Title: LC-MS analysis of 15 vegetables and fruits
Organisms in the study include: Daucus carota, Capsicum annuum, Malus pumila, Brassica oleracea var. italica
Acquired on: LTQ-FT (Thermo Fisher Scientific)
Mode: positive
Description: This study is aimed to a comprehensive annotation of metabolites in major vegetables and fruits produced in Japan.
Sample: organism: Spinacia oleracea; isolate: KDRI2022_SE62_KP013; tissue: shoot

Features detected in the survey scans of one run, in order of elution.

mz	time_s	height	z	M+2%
635.254	1671	2.2e4	3	-
478.137	1675	6.8e4	-	-
304.150	1680	2.3e4	-	-
395.131	1680	1.7e4	-	-
619.254	1680	1.5e4	-	-
353.187	1680	1.4e4	-	-
374.107	1685	1.1e5	1	-
644.757	1685	4.0e4	-	-
746.372	1685	1.9e4	-	-
376.172	1691	2.2e4	-	-
476.188	1695	6.5e4	1	-
513.181	1695	3.8e4	-	-
642.225	1695	2.0e4	-	-
243.181	1706	8.7e4	-	-
566.154	1706	7.6e4	1	-
394.200	1706	3.9e4	-	-
361.139	1706	2.7e4	-	-
612.643	1706	1.8e4	-	-
394.127	1712	8.8e4	-	-
348.176	1712	3.6e4	-	-
198.112	1712	3.4e4	-	-
362.155	1712	2.2e4	-	-
372.186	1718	1.8e4	-	-
570.275	1723	6.2e4	-	-
423.126	1723	2.4e4	-	-
470.188	1729	2.8e4	-	-
449.223	1734	3.3e4	-	-
390.187	1738	3.5e4	-	-
736.287	1742	1.2e5	-	-
550.246	1742	6.9e4	-	-
380.181	1742	5.9e4	-	-
446.201	1745	1.9e5	-	-
745.328	1749	1.8e5	-	-
714.233	1749	1.4e5	1	-
674.482	1749	1.4e5	-	-
120.081	1749	1.1e5	-	-
670.706	1749	1.1e5	-	-
839.157	1749	1.0e5	-	-
562.245	1749	7.4e4	-	-
748.639	1754	1.8e5	-	-
615.791	1754	1.2e5	-	-
749.419	1754	5.9e4	-	-
610.566	1758	1.5e5	-	-
967.415	1758	1.2e5	-	-
1124.113	1758	1.2e5	-	-
529.204	1758	1.0e5	-	-
959.663	1758	9.7e4	-	-
846.068	1758	9.6e4	1	-
190.086	1758	6.9e4	-	-
547.248	1761	1.6e5	-	-
520.229	1765	1.2e5	-	-
894.283	1765	7.1e4	-	-
651.049	1773	1.9e5	1	-
651.850	1773	1.5e5	-	-
552.266	1773	6.7e4	-	-
387.186	1783	4.1e4	-	-
425.143	1783	3.1e4	-	-
351.128	1783	2.7e4	-	-
456.163	1789	5.2e4	-	-
641.312	1795	4.0e4	1	-
355.149	1799	1.1e5	1	-
755.356	1799	2.8e4	-	-
599.307	1799	2.4e4	-	-
747.085	1799	2.1e4	-	-
344.181	1805	3.0e4	-	-
675.748	1805	2.9e4	-	-
681.310	1805	2.8e4	-	-
637.244	1810	1.9e5	-	-
637.044	1810	1.5e5	-	-
637.444	1810	1.4e5	-	-
554.185	1810	1.3e5	1	11
636.843	1810	1.1e5	-	-
260.160	1810	2.2e4	-	-
267.097	1810	2.0e4	-	-
346.197	1810	1.6e4	-	-
307.092	1816	2.1e4	-	-
281.149	1816	1.9e4	-	-
221.092	1816	1.7e4	-	-
877.554	1816	1.5e4	-	-
220.118	1822	1.1e5	1	-
303.793	1822	3.3e4	-	-
258.074	1822	1.4e4	-	-
746.235	1826	7.6e4	1	-
711.196	1826	6.5e4	1	-
313.137	1826	3.9e4	3	-
325.102	1826	2.9e4	-	-
729.207	1826	2.6e4	-	-
538.212	1826	2.1e4	-	-
469.203	1826	2.0e4	-	-
767.159	1826	1.8e4	-	-
561.288	1830	3.0e4	-	-
584.842	1830	2.1e4	-	-
448.187	1834	4.8e4	2	-
730.549	1834	3.0e4	-	-
730.801	1834	2.8e4	2	-
584.638	1834	2.1e4	-	-
443.250	1840	2.7e4	-	-
359.228	1840	2.2e4	-	-
233.149	1840	1.9e4	-	-
316.085	1840	1.9e4	-	-
